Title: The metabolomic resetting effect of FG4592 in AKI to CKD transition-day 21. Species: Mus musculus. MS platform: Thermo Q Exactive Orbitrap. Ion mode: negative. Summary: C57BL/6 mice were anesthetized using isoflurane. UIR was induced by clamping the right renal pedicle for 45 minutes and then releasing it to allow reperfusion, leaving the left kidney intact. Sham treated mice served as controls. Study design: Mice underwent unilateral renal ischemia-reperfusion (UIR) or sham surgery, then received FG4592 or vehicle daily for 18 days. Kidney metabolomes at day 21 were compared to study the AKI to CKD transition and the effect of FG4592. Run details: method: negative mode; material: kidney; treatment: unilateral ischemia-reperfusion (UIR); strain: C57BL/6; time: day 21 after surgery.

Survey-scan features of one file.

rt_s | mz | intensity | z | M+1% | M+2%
108 | 154.050 | 1.2e5 | - | - | -
108 | 208.985 | 1.1e5 | - | - | -
108 | 228.099 | 9.7e4 | - | - | -
108 | 217.119 | 9.6e4 | - | - | -
108 | 308.099 | 9.6e4 | - | - | -
108 | 111.007 | 9.5e4 | - | - | -
108 | 171.029 | 9.3e4 | - | - | -
108 | 112.986 | 9.2e4 | - | - | -
108 | 335.147 | 8.5e4 | - | - | -
108 | 231.051 | 6.6e4 | - | - | -
108 | 156.029 | 6.1e4 | - | - | -
108 | 139.002 | 5.5e4 | - | - | -
108 | 157.013 | 5.1e4 | - | - | -
108 | 171.102 | 4.4e4 | - | - | -
108 | 208.054 | 3.7e4 | - | - | -
108 | 142.086 | 3.4e4 | - | - | -
110 | 201.087 | 5.2e5 | - | - | -
110 | 117.054 | 3.1e5 | - | - | -
110 | 226.996 | 2.9e5 | - | - | -
110 | 353.012 | 2.4e5 | - | - | -
110 | 226.083 | 2.1e5 | - | - | -
110 | 146.027 | 1.1e5 | - | - | -
110 | 228.993 | 9.6e4 | - | - | -
110 | 215.067 | 9.4e4 | - | - | -
110 | 151.039 | 8.5e4 | - | - | -
110 | 115.002 | 8.3e4 | - | - | -
110 | 204.033 | 7.4e4 | - | - | -
110 | 365.157 | 5.7e4 | - | - | -
110 | 308.045 | 3.7e4 | - | - | -
111 | 190.017 | 5.4e5 | - | - | -
111 | 127.002 | 8.0e4 | - | - | -
111 | 89.020 | 5.9e4 | - | - | -
111 | 198.088 | 4.1e4 | - | - | -
111 | 96.008 | 3.7e4 | - | - | -
113 | 146.081 | 7.6e5 | - | - | -
113 | 356.099 | 3.4e5 | 1 | 23 | -
113 | 157.049 | 6.2e4 | - | - | -
113 | 401.168 | 5.5e4 | - | - | -
114 | 160.006 | 6.2e5 | - | - | -
114 | 158.977 | 3.3e5 | - | - | -
114 | 195.032 | 2.8e5 | - | - | -
114 | 227.115 | 2.5e5 | - | - | -
114 | 188.056 | 1.5e5 | - | - | -
114 | 116.016 | 1.3e5 | - | - | -
114 | 210.088 | 9.7e4 | - | - | -
114 | 187.060 | 7.9e4 | - | - | -
114 | 178.053 | 4.7e4 | - | - | -
114 | 264.073 | 4.1e4 | - | - | -
116 | 325.017 | 4.2e5 | 1 | 10 | -
116 | 133.013 | 2.8e5 | - | - | -
116 | 270.062 | 2.0e5 | - | - | -
116 | 159.076 | 1.5e5 | - | - | -
116 | 237.055 | 1.0e5 | - | - | -
116 | 305.018 | 8.0e4 | - | - | -
116 | 185.081 | 6.8e4 | - | - | -
116 | 141.091 | 4.0e4 | - | - | -
118 | 130.086 | 6.2e5 | - | - | -
118 | 239.077 | 5.5e5 | - | - | -
118 | 116.927 | 4.6e5 | - | - | -
118 | 274.178 | 3.4e5 | 1 | 12 | -
118 | 218.066 | 1.5e5 | - | - | -
118 | 186.040 | 1.5e5 | - | - | -
118 | 128.070 | 1.0e5 | - | - | -
118 | 156.077 | 1.0e5 | - | - | -
118 | 246.062 | 5.7e4 | - | - | -
118 | 216.051 | 5.3e4 | - | - | -
118 | 202.132 | 4.4e4 | - | - | -
118 | 190.014 | 4.3e4 | - | - | -
118 | 327.218 | 3.6e4 | - | - | -
118 | 112.003 | 3.5e4 | - | - | -
119 | 83.049 | 1.0e5 | - | - | -
119 | 267.110 | 8.3e4 | - | - | -
119 | 321.049 | 8.0e4 | - | - | -
119 | 350.109 | 6.0e4 | - | - | -
119 | 196.061 | 4.6e4 | - | - | -
120 | 242.997 | 6.1e5 | - | - | -
120 | 162.022 | 3.5e5 | - | - | -
120 | 217.119 | 3.3e5 | - | - | -
120 | 260.023 | 3.2e5 | - | - | -
120 | 250.039 | 2.3e5 | - | - | -
120 | 171.029 | 1.3e5 | - | - | -
120 | 163.024 | 9.2e4 | - | - | -
120 | 99.044 | 8.7e4 | - | - | -
120 | 228.033 | 4.8e4 | - | - | -
121 | 273.110 | 2.9e5 | - | - | -
121 | 258.992 | 2.1e5 | - | - | -
121 | 397.183 | 1.9e5 | - | - | -
121 | 235.082 | 6.5e4 | - | - | -
121 | 143.914 | 4.0e4 | - | - | -
121 | 216.013 | 3.4e4 | - | - | -
122 | 181.994 | 2.6e5 | - | - | -
122 | 170.081 | 7.2e4 | - | - | -
123 | 112.050 | 5.2e5 | - | - | -
123 | 210.007 | 5.0e5 | - | - | -
123 | 112.039 | 2.2e5 | - | - | -
123 | 125.023 | 2.0e5 | - | - | -
123 | 189.076 | 1.9e5 | - | - | -
123 | 215.092 | 8.5e4 | - | - | -
123 | 263.078 | 5.8e4 | - | - | -
125 | 142.050 | 8.1e5 | - | - | -
125 | 171.065 | 8.0e5 | - | - | -
125 | 248.114 | 7.8e5 | - | - | -
125 | 280.086 | 6.7e5 | - | - | -
125 | 174.076 | 6.3e5 | - | - | -
125 | 194.012 | 6.2e5 | - | - | -
125 | 192.033 | 5.5e5 | - | - | -
125 | 122.023 | 5.5e5 | - | - | -
125 | 146.081 | 5.5e5 | - | - | -
125 | 232.028 | 5.4e5 | - | - | -
125 | 274.094 | 5.3e5 | - | - | -
125 | 174.022 | 5.2e5 | - | - | -
125 | 330.047 | 4.7e5 | - | - | -
125 | 346.056 | 4.6e5 | - | - | -
125 | 261.146 | 4.6e5 | - | - | -
125 | 191.019 | 4.2e5 | - | - | -
125 | 201.124 | 4.1e5 | - | - | -
125 | 112.015 | 4.1e5 | - | - | -
125 | 204.033 | 4.0e5 | - | - | -
125 | 124.039 | 4.0e5 | - | - | -
125 | 269.126 | 3.9e5 | - | - | -
125 | 376.066 | 3.9e5 | - | - | -
125 | 230.103 | 3.8e5 | - | - | -
125 | 224.067 | 3.7e5 | - | - | -
125 | 163.039 | 3.6e5 | - | - | -
125 | 294.066 | 3.5e5 | - | - | -
125 | 302.136 | 3.3e5 | - | - | -
125 | 216.087 | 3.3e5 | - | - | -
125 | 181.050 | 3.2e5 | - | - | -
125 | 161.081 | 3.0e5 | - | - | -
125 | 242.078 | 2.7e5 | - | - | -
125 | 309.110 | 2.6e5 | - | - | -
125 | 276.019 | 2.6e5 | - | - | -
125 | 214.072 | 2.5e5 | - | - | -
125 | 418.183 | 2.5e5 | - | - | -
125 | 224.056 | 2.3e5 | - | - | -
125 | 170.045 | 2.2e5 | - | - | -
125 | 100.039 | 2.1e5 | - | - | -
125 | 119.049 | 2.1e5 | - | - | -
125 | 158.045 | 2.0e5 | - | - | -
125 | 216.031 | 2.0e5 | - | - | -
125 | 242.067 | 1.8e5 | - | - | -
125 | 152.033 | 1.6e5 | - | - | -
125 | 272.125 | 1.2e5 | - | - | -
125 | 193.050 | 1.2e5 | - | - | -
125 | 202.108 | 1.1e5 | - | - | -
125 | 202.017 | 1.1e5 | - | - | -
125 | 154.013 | 1.0e5 | - | - | -
125 | 200.092 | 9.5e4 | - | - | -
125 | 320.099 | 9.0e4 | - | - | -
125 | 181.062 | 9.0e4 | - | - | -
125 | 153.066 | 8.8e4 | - | - | -
125 | 227.103 | 7.6e4 | - | - | -
125 | 162.055 | 6.7e4 | - | - | -
125 | 213.088 | 6.1e4 | - | - | -
125 | 126.055 | 5.6e4 | - | - | -
126 | 200.056 | 3.0e5 | - | - | -
126 | 186.076 | 2.8e5 | - | - | -
126 | 159.029 | 2.6e5 | - | - | -
126 | 312.110 | 2.5e5 | - | - | -
126 | 115.919 | 2.2e5 | - | - | -
126 | 164.038 | 1.6e5 | - | - | -
126 | 143.070 | 1.5e5 | - | - | -
126 | 192.066 | 1.2e5 | - | - | -
126 | 240.000 | 6.6e4 | - | - | -
126 | 221.989 | 4.9e4 | - | - | -
126 | 168.065 | 4.1e4 | - | - | -
128 | 115.039 | 3.8e5 | - | - | -
128 | 146.027 | 3.1e5 | - | - | -
128 | 327.024 | 2.5e5 | - | - | -
128 | 129.054 | 2.5e5 | - | - | -
128 | 360.998 | 1.1e5 | - | - | -
128 | 189.112 | 1.0e5 | - | - | -
128 | 257.089 | 8.9e4 | - | - | -
128 | 208.061 | 8.2e4 | - | - | -
128 | 136.039 | 8.1e4 | - | - | -
128 | 329.021 | 8.0e4 | - | - | -
128 | 100.932 | 7.2e4 | - | - | -
128 | 168.029 | 6.6e4 | - | - | -
128 | 211.108 | 6.6e4 | - | - | -
128 | 201.113 | 4.9e4 | - | - | -
128 | 109.028 | 3.9e4 | - | - | -
128 | 138.029 | 3.5e4 | - | - | -
129 | 115.919 | 3.9e5 | - | - | -
129 | 293.066 | 2.2e5 | - | - | -
129 | 198.074 | 1.8e5 | - | - | -
129 | 260.045 | 1.2e5 | - | - | -
129 | 182.045 | 1.1e5 | - | - | -
129 | 214.021 | 1.1e5 | - | - | -
129 | 230.012 | 9.8e4 | - | - | -
129 | 165.066 | 8.1e4 | - | - | -
129 | 114.933 | 7.2e4 | - | - | -
129 | 131.083 | 6.9e4 | - | - | -
129 | 171.007 | 6.9e4 | - | - | -
129 | 231.044 | 6.2e4 | - | - | -
129 | 116.919 | 5.0e4 | - | - | -
129 | 132.922 | 5.0e4 | - | - | -
131 | 208.934 | 3.7e5 | - | - | -
131 | 172.957 | 3.2e5 | - | - | -
131 | 215.032 | 2.0e5 | - | - | -
131 | 206.012 | 1.5e5 | - | - | -
131 | 117.927 | 1.5e5 | - | - | -
131 | 210.931 | 1.1e5 | - | - | -
131 | 217.029 | 7.9e4 | - | - | -
131 | 246.065 | 7.4e4 | - | - | -
131 | 178.033 | 5.6e4 | - | - | -
131 | 192.980 | 5.5e4 | - | - | -
131 | 173.956 | 4.6e4 | - | - | -
131 | 246.098 | 4.4e4 | - | - | -
131 | 160.060 | 4.3e4 | - | - | -
131 | 246.008 | 4.0e4 | - | - | -
131 | 218.963 | 3.9e4 | - | - | -
132 | 286.912 | 5.2e4 | - | - | -
132 | 94.979 | 4.0e4 | - | - | -
132 | 232.924 | 3.5e4 | - | - | -
133 | 203.996 | 2.7e5 | - | - | -
133 | 130.982 | 2.4e5 | - | - | -
133 | 133.013 | 1.4e5 | - | - | -
133 | 167.045 | 7.5e4 | - | - | -
133 | 165.018 | 6.8e4 | - | - | -
133 | 132.899 | 6.7e4 | - | - | -
133 | 275.964 | 3.7e4 | - | - | -
134 | 112.984 | 5.2e5 | - | - | -
134 | 136.890 | 4.0e5 | - | - | -
134 | 135.893 | 1.4e5 | - | - | -
134 | 172.060 | 3.5e4 | - | - | -
134 | 96.968 | 2.9e5 | - | - | -
134 | 127.013 | 1.6e5 | - | - | -
136 | 134.046 | 3.6e5 | - | - | -
136 | 340.104 | 1.9e5 | 1 | 21 | -
137 | 130.050 | 3.3e5 | - | - | -
137 | 117.018 | 2.3e5 | 1 | 7 | -
138 | 130.982 | 3.0e5 | - | - | -
138 | 144.044 | 1.4e5 | - | - | -
139 | 112.984 | 5.0e5 | - | - | -
139 | 96.968 | 2.6e5 | - | - | -
139 | 117.018 | 2.4e5 | - | - | -
139 | 129.037 | 1.4e5 | - | - | -
139 | 119.033 | 1.1e5 | - | - | -
139 | 274.881 | 4.0e4 | - | - | -
140 | 130.050 | 2.7e5 | - | - | -
140 | 145.097 | 2.2e5 | - | - | -
141 | 202.108 | 8.9e4 | 1 | 15 | -
141 | 297.119 | 3.5e4 | - | - | -
141 | 118.049 | 4.2e5 | - | - | -
141 | 293.144 | 4.6e4 | - | - | -
142 | 350.861 | 3.7e4 | - | - | -
142 | 121.028 | 3.0e5 | - | - | -
142 | 96.968 | 2.3e5 | - | - | -
143 | 292.141 | 3.2e5 | - | - | -
144 | 144.065 | 2.2e5 | - | - | -
145 | 121.028 | 2.8e5 | - | - | -
145 | 128.958 | 1.0e5 | - | - | -
146 | 112.984 | 4.7e5 | - | - | -
146 | 272.884 | 4.2e5 | - | - | -
146 | 134.046 | 3.6e5 | - | - | -
146 | 136.890 | 3.6e5 | - | - | -
146 | 192.911 | 1.9e5 | - | - | -
146 | 235.953 | 6.3e4 | - | - | -
146 | 137.890 | 5.1e4 | - | - | -
146 | 195.905 | 5.6e5 | - | - | -
146 | 117.018 | 2.3e5 | - | - | -
147 | 130.050 | 2.7e5 | - | - | -
147 | 248.023 | 1.4e5 | 1 | 12 | -
147 | 117.054 | 1.0e5 | - | - | -
148 | 346.056 | 5.3e4 | - | - | -
148 | 158.081 | 3.2e5 | - | - | -
148 | 118.049 | 3.9e5 | - | - | -
148 | 117.927 | 1.4e5 | - | - | -
149 | 130.982 | 3.6e5 | - | - | -
149 | 117.018 | 2.3e5 | - | - | -
149 | 138.055 | 1.7e5 | - | - | -
149 | 196.902 | 1.4e5 | - | - | -
149 | 117.054 | 1.0e5 | - | - | -
149 | 196.909 | 4.9e4 | - | - | -
149 | 273.883 | 8.7e4 | - | - | -
149 | 151.025 | 7.1e5 | - | - | -
150 | 121.028 | 2.9e5 | - | - | -
150 | 145.097 | 1.9e5 | - | - | -
151 | 117.018 | 2.3e5 | - | - | -
151 | 125.034 | 1.5e5 | - | - | -
151 | 148.042 | 6.7e5 | - | - | -
151 | 118.049 | 3.8e5 | - | - | -
151 | 96.968 | 2.0e5 | - | - | -
152 | 142.050 | 2.4e5 | - | - | -
152 | 144.065 | 1.7e5 | - | - | -
153 | 134.046 | 3.2e5 | - | - | -
154 | 258.992 | 3.3e4 | - | - | -
156 | 144.065 | 1.9e5 | - | - | -
156 | 151.025 | 4.9e5 | - | - | -
156 | 201.135 | 2.6e5 | - | - | -
156 | 130.050 | 2.5e5 | - | - | -
156 | 137.023 | 2.4e5 | - | - | -
156 | 140.985 | 1.0e5 | - | - | -
156 | 117.018 | 2.6e5 | - | - | -
156 | 131.034 | 2.5e5 | - | - | -
156 | 242.997 | 7.5e4 | - | - | -
156 | 131.983 | 6.1e4 | - | - | -
157 | 112.984 | 4.6e5 | - | - | -
157 | 158.081 | 3.3e5 | - | - | -
157 | 96.968 | 1.8e5 | - | - | -
157 | 119.033 | 9.6e4 | - | - | -
157 | 105.018 | 8.9e4 | - | - | -
157 | 144.065 | 2.0e5 | - | - | -
159 | 136.890 | 3.2e5 | - | - | -
160 | 134.046 | 3.4e5 | - | - | -
160 | 130.050 | 2.6e5 | - | - | -
160 | 96.968 | 1.9e5 | - | - | -
160 | 190.017 | 3.5e4 | - | - | -
161 | 118.049 | 3.6e5 | - | - | -
161 | 104.034 | 3.1e5 | - | - | -
161 | 116.034 | 2.2e5 | - | - | -
161 | 122.023 | 4.6e5 | - | - | -
161 | 272.959 | 6.9e4 | - | - | -
162 | 145.097 | 1.9e5 | - | - | -
163 | 112.984 | 4.3e5 | - | - | -
163 | 158.081 | 3.0e5 | - | - | -
163 | 117.018 | 2.3e5 | - | - | -
164 | 278.125 | 1.7e5 | 1 | 12 | -
164 | 82.953 | 1.6e5 | - | - | -
164 | 188.092 | 6.6e4 | - | - | -
165 | 130.050 | 2.5e5 | - | - | -
165 | 129.054 | 2.0e5 | - | - | -
165 | 210.945 | 3.7e4 | - | - | -
165 | 243.062 | 3.6e5 | - | - | -
165 | 245.078 | 3.3e4 | - | - | -
166 | 112.016 | 4.3e4 | - | - | -
166 | 145.049 | 3.1e5 | - | - | -
166 | 117.927 | 1.6e5 | - | - | -
166 | 142.050 | 2.9e5 | - | - | -
166 | 226.965 | 4.0e4 | - | - | -
167 | 117.018 | 2.2e5 | - | - | -
168 | 151.025 | 4.6e5 | - | - | -
168 | 144.065 | 2.0e5 | - | - | -
168 | 132.980 | 7.2e4 | - | - | -
169 | 152.001 | 4.2e4 | - | - | -
169 | 134.046 | 3.2e5 | - | - | -
169 | 145.049 | 2.9e5 | - | - | -
169 | 113.023 | 1.2e5 | - | - | -
169 | 283.069 | 6.2e4 | - | - | -
170 | 156.065 | 1.1e5 | - | - | -
170 | 181.036 | 1.1e5 | - | - | -
170 | 256.919 | 4.8e4 | - | - | -
170 | 288.937 | 3.9e4 | - | - | -
170 | 173.045 | 3.5e4 | - | - | -
171 | 306.120 | 1.4e5 | 1 | 16 | -
171 | 423.030 | 5.5e4 | - | - | -
171 | 363.189 | 5.8e4 | 1 | 19 | -
172 | 151.025 | 5.0e5 | - | - | -
172 | 130.050 | 2.1e5 | - | - | -
172 | 273.891 | 5.5e4 | - | - | -
173 | 330.047 | 1.5e5 | 1 | 23 | -
173 | 262.130 | 4.3e4 | - | - | -
173 | 161.081 | 4.1e4 | - | - | -
173 | 232.028 | 3.9e4 | - | - | -
173 | 245.125 | 3.6e4 | - | - | -
173 | 286.003 | 2.3e5 | 1 | 10 | -
173 | 215.103 | 6.6e4 | - | - | -
173 | 160.982 | 3.8e4 | - | - | -
173 | 232.130 | 3.5e4 | - | - | -
174 | 158.081 | 3.2e5 | - | - | -
174 | 145.049 | 2.8e5 | - | - | -
174 | 380.063 | 7.3e4 | 1 | 9 | -
174 | 89.020 | 3.4e4 | - | - | -
174 | 248.023 | 1.3e5 | - | - | -
174 | 140.985 | 1.1e5 | - | - | -
174 | 119.033 | 8.0e4 | - | - | -
174 | 154.997 | 3.9e4 | - | - | -
175 | 112.984 | 4.3e5 | - | - | -
175 | 130.982 | 4.3e5 | - | - | -
175 | 134.046 | 3.2e5 | - | - | -
175 | 104.034 | 2.7e5 | - | - | -
175 | 137.034 | 2.2e5 | - | - | -
175 | 336.061 | 5.2e4 | - | - | -
176 | 117.018 | 2.3e5 | - | - | -
176 | 144.065 | 2.2e5 | - | - | -
176 | 129.018 | 1.9e5 | - | - | -
176 | 135.893 | 1.2e5 | - | - | -
176 | 115.039 | 1.2e5 | - | - | -
176 | 249.007 | 8.8e4 | - | - | -
176 | 205.035 | 7.8e4 | - | - | -
177 | 129.054 | 2.3e5 | - | - | -
177 | 140.985 | 1.0e5 | - | - | -
178 | 274.094 | 3.7e5 | 1 | 14 | -
178 | 145.049 | 2.9e5 | - | - | -
178 | 236.056 | 5.2e4 | - | - | -
178 | 192.033 | 3.9e4 | - | - | -
178 | 142.050 | 3.6e5 | - | - | -
178 | 273.008 | 3.6e5 | 1 | 11 | 6
178 | 134.046 | 3.5e5 | - | - | -
178 | 342.088 | 6.1e4 | - | - | -
178 | 159.981 | 5.3e4 | - | - | -
179 | 116.070 | 6.7e5 | - | - | -
179 | 124.039 | 3.0e5 | - | - | -
179 | 137.023 | 2.8e5 | - | - | -
179 | 130.050 | 2.5e5 | - | - | -
179 | 244.068 | 1.9e5 | 1 | 11 | 13
179 | 188.092 | 1.1e5 | - | - | -
179 | 206.012 | 1.0e5 | - | - | -
179 | 186.022 | 4.6e4 | - | - | -
179 | 260.045 | 3.4e4 | - | - | -
